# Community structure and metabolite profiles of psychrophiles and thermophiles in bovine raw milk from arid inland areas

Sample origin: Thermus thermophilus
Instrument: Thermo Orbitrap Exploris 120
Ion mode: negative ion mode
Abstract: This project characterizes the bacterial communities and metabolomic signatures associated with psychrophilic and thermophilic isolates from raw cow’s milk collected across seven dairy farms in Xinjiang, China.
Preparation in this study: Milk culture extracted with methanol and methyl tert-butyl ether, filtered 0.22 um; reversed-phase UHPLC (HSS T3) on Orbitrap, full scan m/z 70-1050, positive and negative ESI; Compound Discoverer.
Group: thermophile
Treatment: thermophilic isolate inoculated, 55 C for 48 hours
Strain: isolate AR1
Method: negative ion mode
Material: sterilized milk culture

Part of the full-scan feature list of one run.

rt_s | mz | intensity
345 | 211.0989 | 2.0e4
346 | 327.2546 | 4.5e4
346 | 193.0872 | 3.8e4
346 | 521.0889 | 3.5e4
346 | 313.1814 | 3.2e4
346 | 325.1520 | 2.9e4
346 | 356.1719 | 2.9e4
346 | 614.1445 | 2.8e4
346 | 730.5777 | 2.8e4
346 | 531.1191 | 2.8e4
346 | 875.6739 | 2.5e4
346 | 645.1517 | 2.5e4
346 | 823.3664 | 6.4e4
346 | 327.1642 | 4.4e4
346 | 281.2126 | 3.6e4
346 | 551.3810 | 2.9e4
346 | 464.1072 | 2.9e4
346 | 426.2008 | 2.1e4
346 | 159.0301 | 1.7e4
346 | 295.2283 | 1.7e5
346 | 118.9271 | 7.2e4
346 | 348.0116 | 4.1e4
346 | 526.1160 | 4.1e4
346 | 776.5540 | 3.2e4
346 | 360.2759 | 3.0e4
346 | 399.2755 | 2.3e4
346 | 796.4794 | 4.6e4
346 | 573.3080 | 4.5e4
346 | 138.8903 | 2.4e4
346 | 355.2243 | 2.3e4
346 | 528.1830 | 2.1e4
346 | 112.9881 | 2.1e4
346 | 257.2125 | 1.8e4
347 | 456.0285 | 8.0e4
347 | 635.1527 | 2.3e4
347 | 409.2352 | 1.3e5
347 | 565.0808 | 1.2e5
347 | 367.1223 | 1.0e5
347 | 697.3936 | 9.9e4
347 | 118.9271 | 9.8e4
